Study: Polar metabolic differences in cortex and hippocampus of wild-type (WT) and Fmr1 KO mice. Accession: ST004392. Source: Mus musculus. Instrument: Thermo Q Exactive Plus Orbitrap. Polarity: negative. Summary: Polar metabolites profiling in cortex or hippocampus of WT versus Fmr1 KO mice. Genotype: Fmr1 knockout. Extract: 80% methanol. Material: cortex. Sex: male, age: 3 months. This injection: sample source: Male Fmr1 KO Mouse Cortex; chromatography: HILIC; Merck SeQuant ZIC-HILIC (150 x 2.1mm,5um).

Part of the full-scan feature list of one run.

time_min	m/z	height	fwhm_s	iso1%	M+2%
3.36	120.056	3.0e5	22	-	-
3.36	148.051	3.0e5	12	-	-
3.36	130.040	3.0e5	20	-	-
3.36	121.051	2.9e5	19	-	-
3.36	134.035	2.7e5	16	-	-
3.36	90.008	2.7e5	127	-	-
3.36	133.051	2.4e5	13	-	-
3.36	159.067	2.1e5	13	-	-
3.36	186.078	2.0e5	13	-	-
3.36	122.035	1.7e5	13	-	-
3.36	175.062	1.5e5	17	-	-
3.36	144.056	1.5e5	12	-	-
3.36	146.071	1.4e5	12	-	-
3.36	162.066	1.4e5	19	-	-
3.36	187.062	1.0e5	12	-	-
3.36	210.078	9.9e4	10	-	-
3.36	146.035	9.8e4	17	-	-
3.36	213.089	9.7e4	13	-	-
3.36	173.046	9.5e4	10	-	-
3.36	149.046	9.2e4	13	-	-
3.36	116.024	9.0e4	6	-	-
3.36	160.051	8.9e4	12	-	-
3.36	154.946	8.7e4	96	-	-
3.36	119.024	8.5e4	7	-	-
3.36	184.062	8.5e4	7	-	-
3.36	200.094	8.5e4	6	-	-
3.36	161.082	8.4e4	7	-	-
3.36	188.002	8.4e4	16	-	-
3.36	133.040	8.3e4	13	-	-
3.36	190.073	8.2e4	6	-	-
3.36	183.067	7.7e4	13	-	-
3.36	225.089	7.5e4	6	-	-
3.36	156.056	7.4e4	7	-	-
3.36	202.073	7.4e4	12	-	-
3.36	201.077	6.8e4	6	-	-
3.36	119.060	6.1e4	12	-	-
3.36	164.082	6.1e4	17	-	-
3.36	216.089	5.9e4	32	-	-
3.36	174.078	5.8e4	9	-	-
3.36	135.055	5.8e4	19	-	-
3.36	228.089	5.5e4	4	-	-
3.36	196.062	5.5e4	6	-	-
3.36	162.078	5.5e4	13	-	-
3.36	203.093	5.3e4	7	-	-
3.36	214.073	5.1e4	6	-	-
3.36	153.991	5.1e4	181	-	-
3.36	204.088	5.0e4	7	-	-
3.36	237.090	4.9e4	9	-	-
3.36	174.066	4.9e4	17	-	-
3.36	142.040	4.8e4	10	-	-
3.36	188.057	4.2e4	10	-	-
3.36	89.013	4.1e4	14	-	-
3.36	158.071	4.0e4	39	-	-
3.36	176.046	3.9e4	7	-	-
3.36	169.051	3.7e4	13	-	-
3.36	147.030	3.6e4	6	-	-
3.36	211.073	3.6e4	12	-	-
3.36	170.081	3.5e4	75	-	-
3.36	243.100	3.5e4	3	-	-
3.36	176.082	3.4e4	7	-	-
3.36	199.062	3.3e4	14	-	-
3.36	146.054	3.3e4	19	-	-
3.36	226.073	3.2e4	4	-	-
3.36	200.057	3.2e4	9	-	-
3.36	228.932	3.1e4	41	-	-
3.36	227.104	3.1e4	23	-	-
3.38	150.066	1.7e5	20	-	-
3.38	108.055	7.1e4	13	-	-
3.38	111.055	5.1e4	19	-	-
3.38	152.046	4.1e4	13	-	-
3.38	158.081	4.1e4	65	-	-
3.38	165.018	4.0e4	132	-	-
3.38	110.043	3.6e4	13	-	-
3.40	113.034	8.4e4	25	-	-
3.40	137.035	7.9e4	49	-	-
3.40	134.071	7.2e4	20	-	-
3.40	150.030	4.9e4	20	-	-
3.40	138.030	4.3e4	13	-	-
3.40	110.024	3.5e4	17	-	-
3.40	132.019	3.2e4	12	-	-
3.40	213.143	3.1e4	107	-	-
3.43	121.028	2.5e5	7	-	-
3.43	177.041	3.4e4	27	-	-
3.45	100.984	3.7e4	43	-	-
3.50	210.007	3.2e5	30	6	-
3.52	916.974	5.2e4	12	-	-
3.52	220.936	3.1e4	26	-	-
3.55	188.939	4.2e4	94	-	-
3.57	709.353	6.4e4	29	-	-
3.60	717.693	3.4e4	10	-	-
3.62	220.178	3.8e4	16	-	-
3.65	167.979	7.7e4	17	-	-
3.67	133.991	1.3e5	12	-	-
3.67	166.061	3.9e4	6	-	-
3.67	290.063	3.6e4	20	-	-
3.69	91.029	3.2e5	6	-	-
3.69	121.051	2.3e5	6	-	-
3.69	131.035	2.1e5	6	-	-
3.69	148.051	2.1e5	6	-	-
3.69	157.051	2.0e5	6	-	-
3.69	133.051	1.7e5	6	-	-
3.69	186.078	1.5e5	6	-	-
3.69	82.040	1.4e5	6	-	-
3.69	122.035	1.2e5	6	-	-
3.69	147.067	1.1e5	6	-	-
3.69	162.066	1.1e5	6	-	-
3.69	124.050	1.0e5	7	-	-
3.69	146.071	9.5e4	6	-	-
3.69	144.056	9.4e4	6	-	-
3.69	110.035	9.3e4	6	-	-
3.69	198.078	9.2e4	6	-	-
3.69	161.045	6.1e4	23	-	-
3.69	119.024	5.6e4	6	-	-
3.69	97.039	5.0e4	6	-	-
3.69	152.046	4.9e4	7	-	-
3.69	165.077	4.7e4	4	-	-
3.69	150.030	4.7e4	6	-	-
3.69	96.008	4.6e4	114	-	-
3.69	100.039	4.3e4	23	-	-
3.69	94.029	4.1e4	14	-	-
3.69	708.013	3.4e4	6	-	-
3.69	251.104	3.3e4	40	-	-
3.72	227.067	2.8e5	22	14	-
3.72	115.075	2.3e5	38	-	-
3.72	263.044	8.0e4	16	19	31
3.72	232.119	4.9e4	56	-	-
3.74	255.089	2.0e5	31	-	-
3.74	87.044	1.6e5	46	-	-
3.77	180.033	3.4e4	19	-	-
3.81	83.024	3.3e5	7	-	-
3.81	91.029	2.3e5	6	-	-
3.81	494.165	7.4e4	16	-	-
3.81	95.024	6.2e4	58	-	-
3.81	190.073	4.8e4	9	-	-
3.81	161.082	4.0e4	9	-	-
3.84	133.991	2.6e5	14	-	-
3.84	126.055	4.2e4	43	-	-
3.84	805.717	3.5e4	13	-	-
3.84	614.538	3.1e4	22	-	-
3.86	134.041	1.1e5	6	-	-
3.86	604.537	3.2e4	37	-	-
3.86	199.097	3.2e4	13	-	-
3.89	134.035	1.9e5	6	-	-
3.89	175.062	9.6e4	10	-	-
3.89	213.089	7.0e4	9	-	-
3.89	210.078	6.0e4	10	-	-
3.89	187.062	5.8e4	16	-	-
3.89	160.051	5.3e4	16	-	-
3.89	156.056	4.4e4	16	-	-
3.89	134.029	4.3e4	9	-	-
3.89	133.996	4.2e4	9	-	-
3.89	116.024	4.1e4	17	-	-
3.89	230.104	3.8e4	4	-	-
3.89	164.082	3.7e4	16	-	-
3.89	224.094	3.3e4	4	-	-
3.91	91.029	2.1e5	7	-	-
3.91	204.033	6.9e4	29	-	-
3.91	189.077	6.8e4	12	-	-
3.91	177.022	6.5e4	20	-	-
3.91	134.061	3.6e4	7	-	-
3.91	110.024	3.4e4	13	-	-
3.91	916.974	3.2e4	16	-	-
3.91	166.061	3.1e4	10	-	-
3.93	115.075	2.6e5	12	-	-
3.93	88.039	2.3e5	78	-	-
3.93	604.035	8.4e4	23	-	-
3.96	603.784	7.1e4	33	72	-
3.96	166.050	5.4e4	17	-	-
3.96	220.064	3.3e4	19	-	-
3.96	536.158	3.2e4	19	-	-
3.98	134.040	1.9e5	7	-	-
3.98	134.035	1.1e5	4	-	-
3.98	135.055	6.4e4	23	-	-
3.98	123.019	5.0e4	23	-	-
3.98	191.093	3.2e4	16	-	-
3.99	526.019	3.8e4	42	-	-
3.99	394.036	3.3e4	44	-	-
4.01	114.055	2.0e5	23	-	-
4.01	130.040	1.7e5	16	-	-
4.01	134.096	8.1e4	9	-	-
4.01	234.044	5.7e4	36	-	-
4.01	592.282	3.9e4	30	37	-
4.01	314.136	3.6e4	44	-	-
4.03	134.041	2.4e5	10	-	-
4.03	170.996	2.1e5	176	-	-
4.03	448.041	2.0e5	40	20	10
4.03	134.029	5.7e4	20	-	-
4.03	252.088	5.4e4	26	-	-
4.03	447.045	5.5e4	42	-	-
4.05	204.066	9.8e4	16	-	-
4.05	504.222	7.4e4	33	-	-
4.05	155.070	5.0e4	19	-	-
4.08	114.055	2.8e5	22	-	-
4.08	134.062	1.3e5	13	-	-
4.08	636.164	5.9e4	26	-	-
4.08	136.053	5.7e4	24	-	-
4.08	364.107	4.9e4	29	-	-
4.08	136.990	3.3e4	19	-	-
4.08	638.163	6.8e4	26	27	-
4.10	187.108	1.2e5	40	-	-
4.10	304.046	1.0e5	34	-	-
4.10	436.195	5.4e4	36	30	-
4.10	164.115	5.3e4	199	-	-
4.10	139.006	5.0e4	72	-	-
4.10	93.016	4.1e4	105	-	-
4.10	578.266	4.1e4	30	-	-
4.10	544.180	3.3e4	22	-	-
4.10	364.067	3.1e4	24	-	-
4.11	366.015	6.3e4	26	19	-
4.11	332.061	4.4e4	29	-	-
4.13	92.024	2.5e5	37	-	-
4.13	134.096	1.1e5	10	-	-
4.13	577.151	1.0e5	29	-	-
4.13	809.273	4.3e4	22	-	-
4.13	304.097	3.7e4	29	-	-
4.13	133.040	3.5e4	22	-	-
4.13	342.167	3.4e4	28	-	-
4.13	186.114	3.3e4	23	-	-
4.13	388.074	3.1e4	40	-	-
4.13	433.151	3.1e4	24	-	-
4.13	593.125	3.8e4	30	-	-
4.15	555.169	3.3e5	26	25	-
4.15	289.075	8.6e4	36	-	-
4.15	115.039	5.7e4	218	-	-
4.15	212.002	3.8e4	14	-	-
4.17	808.271	1.1e5	22	-	-
4.17	156.028	7.7e4	30	-	-
4.17	215.103	7.1e4	43	-	-
4.17	225.088	7.0e4	40	-	-
4.17	158.045	5.7e4	32	-	-
4.17	218.122	4.3e4	22	-	-
4.17	292.086	3.9e4	40	-	-
4.17	168.066	3.5e4	27	-	-
4.18	541.216	3.6e4	24	-	-
4.20	143.107	2.6e5	99	-	-
4.20	637.161	2.3e5	25	-	-
4.20	477.178	1.3e5	29	-	-
4.20	329.085	1.3e5	30	-	-
4.20	350.072	7.2e4	28	-	-
4.20	571.143	6.6e4	26	-	-
4.20	108.038	5.5e4	33	-	-
4.20	175.115	5.2e4	191	-	-
4.20	404.034	4.3e4	34	-	-
4.20	162.022	3.4e4	29	-	-
4.20	164.082	3.4e4	16	-	-
4.20	326.056	3.1e4	32	-	-
4.20	309.113	3.2e5	40	-	-
4.20	541.130	3.9e4	23	-	-
4.20	541.138	3.2e4	23	-	-
4.22	134.041	3.2e5	14	-	-
4.22	91.029	2.2e5	7	-	-
4.22	493.186	1.9e5	24	25	-
4.22	134.036	1.8e5	17	-	-
4.22	312.095	1.5e5	24	-	-
4.22	147.067	1.3e5	17	-	-
4.22	328.064	1.1e5	45	-	-
4.22	222.077	8.9e4	22	-	-
4.22	177.077	8.2e4	16	-	-
4.22	189.077	7.7e4	24	-	-
4.22	459.131	7.5e4	23	-	-
4.22	238.108	6.0e4	89	-	-
4.22	213.089	5.6e4	20	-	-
4.22	492.190	5.1e4	23	-	-
4.22	201.077	4.6e4	23	-	-
4.22	161.082	4.3e4	17	-	-
4.22	210.078	4.1e4	19	-	-
4.22	140.071	3.9e4	99	-	-
4.22	127.075	3.9e4	80	-	-
4.22	212.094	3.3e4	23	-	-
4.22	74.989	3.3e4	10	-	-
4.24	134.054	1.2e5	9	-	-
4.24	188.092	9.0e4	40	-	-
4.24	258.146	8.6e4	28	-	-
4.24	455.133	5.3e4	39	-	-
4.24	466.102	3.2e4	30	-	-
4.27	134.053	2.3e5	17	-	-
4.27	103.039	2.3e5	24	-	-
4.27	310.116	6.0e4	29	-	-
4.27	160.097	4.2e4	26	-	-
4.29	486.204	9.0e4	23	-	-
4.29	223.076	6.6e4	20	-	-
4.29	478.113	6.1e4	17	-	-
4.29	507.183	5.0e4	26	-	-
4.29	219.101	3.7e4	40	-	-
4.29	201.113	3.1e4	24	-	-
4.32	146.081	1.8e5	23	-	-
4.32	191.029	8.7e4	23	-	-
4.32	133.996	5.4e4	10	-	-
4.34	111.055	1.3e5	29	-	-
4.34	160.051	6.5e4	7	-	-
4.34	325.108	5.5e4	29	-	-
4.34	208.028	4.6e4	22	-	-
4.34	116.024	4.4e4	19	-	-
4.34	119.024	4.0e4	12	-	-
4.34	156.049	4.0e4	30	-	-
4.34	200.093	3.3e4	9	-	-
4.34	119.060	3.3e4	20	-	-
4.36	121.040	2.8e5	10	-	-
4.36	237.055	5.9e4	27	-	-
4.36	173.092	3.1e4	26	-	-
4.39	128.034	2.1e5	69	-	-
4.39	91.029	1.3e5	4	-	-
4.39	103.058	3.5e4	43	-	-
4.41	143.045	1.0e5	32	-	-
4.41	220.107	9.1e4	33	-	-
4.41	150.066	9.0e4	20	-	-
4.41	399.109	4.1e4	16	12	-
4.41	135.054	3.2e4	7	-	-
4.41	430.127	3.1e4	18	-	-
4.44	132.011	2.7e5	13	-	-
4.44	437.214	1.6e5	26	26	-
4.44	211.016	5.0e4	17	-	-
4.44	344.146	4.8e4	40	23	-
4.44	321.081	4.3e4	26	-	-
4.44	445.200	3.9e4	24	-	-
4.44	221.093	3.1e4	10	-	-
4.46	121.040	2.3e5	9	-	-
4.46	91.029	1.6e5	6	-	-
4.46	400.055	6.2e4	22	-	-
4.46	244.100	4.0e4	17	-	-
4.46	186.114	3.3e4	50	-	-
4.46	468.166	3.3e4	16	-	-
4.48	215.067	1.8e5	30	-	-
4.48	73.028	1.3e5	22	-	-
4.48	281.099	5.9e4	24	-	-
4.48	171.040	4.9e4	27	-	-
4.48	74.989	3.5e4	27	-	-
4.48	151.006	3.4e4	16	-	-
4.51	198.954	4.9e4	23	-	-
4.51	251.051	3.8e4	27	-	-
4.51	188.939	3.6e4	22	-	-
4.53	71.012	1.8e5	22	-	-
4.53	322.077	1.3e5	29	14	-
4.56	110.975	2.5e5	20	-	-
4.56	91.029	1.5e5	4	-	-
4.56	183.067	3.2e4	6	-	-
4.58	109.039	3.4e5	9	-	-
4.58	121.028	2.7e5	76	7	-
4.58	121.040	2.4e5	20	9	-
4.58	148.051	1.4e5	16	-	-
4.58	240.085	1.1e5	30	12	-
4.58	154.946	5.4e4	30	-	-
4.58	100.984	3.9e4	36	-	-
4.58	258.921	3.7e4	16	-	-
4.58	174.066	3.5e4	10	-	-
4.58	262.067	3.5e4	23	-	-
4.58	210.078	3.3e4	13	-	-
4.60	218.092	5.2e4	9	-	-
4.60	251.079	3.7e4	23	-	-
4.60	144.029	3.5e4	25	-	-
4.60	518.145	3.1e4	22	22	-
4.61	416.081	3.2e4	22	18	-
4.63	188.056	6.7e4	39	-	-
4.63	79.956	3.5e4	7	-	-
4.65	73.028	1.4e5	25	-	-
4.65	433.104	1.2e5	29	-	-
4.65	167.001	6.7e4	19	-	-
4.65	221.030	6.2e4	19	-	-
4.65	134.071	3.7e4	17	-	-
4.65	90.970	3.5e4	32	-	-
4.68	91.029	2.3e5	13	-	-
4.68	131.035	1.7e5	6	-	-
4.68	133.051	8.9e4	14	-	-
4.68	146.071	7.1e4	7	-	-
4.68	173.046	4.6e4	6	-	-
4.68	470.159	4.0e4	14	29	-
4.68	119.024	3.9e4	10	-	-
4.68	127.050	3.1e4	13	-	-
4.70	484.155	3.7e4	13	34	-
4.72	148.006	5.1e4	20	-	-
4.72	167.016	4.9e4	12	-	-
4.72	79.955	4.5e4	29	-	-
4.75	115.075	2.0e5	10	-	-
4.75	178.007	5.0e4	19	-	-
4.77	112.039	5.7e4	52	-	-
4.77	179.016	4.9e4	7	-	-
4.77	138.066	4.5e4	6	-	-
4.77	327.085	3.5e4	42	-	-
4.80	180.033	1.4e5	56	-	-
4.80	142.050	1.1e5	39	-	-
4.80	114.018	7.1e4	6	-	-
4.80	97.039	4.4e4	17	-	-
4.80	108.055	4.4e4	25	-	-
4.80	127.050	3.7e4	6	-	-
4.80	187.999	3.1e4	23	-	-
4.82	130.050	2.1e5	30	-	-
4.82	167.017	6.2e4	10	-	-
4.82	111.023	5.2e4	6	-	-
4.82	569.254	4.7e4	27	-	-
4.82	152.034	4.4e4	25	-	-
4.82	185.056	3.8e4	46	-	-
4.84	147.044	1.3e5	17	-	-
4.84	305.037	8.7e4	26	-	-
4.84	434.088	5.7e4	17	37	-
4.84	169.061	4.3e4	30	-	-
4.84	307.061	3.4e4	28	-	-
4.84	124.006	3.3e4	29	-	-
4.85	408.141	3.3e5	16	19	3
4.87	190.017	1.3e5	29	-	-
4.87	189.003	1.2e5	27	-	-
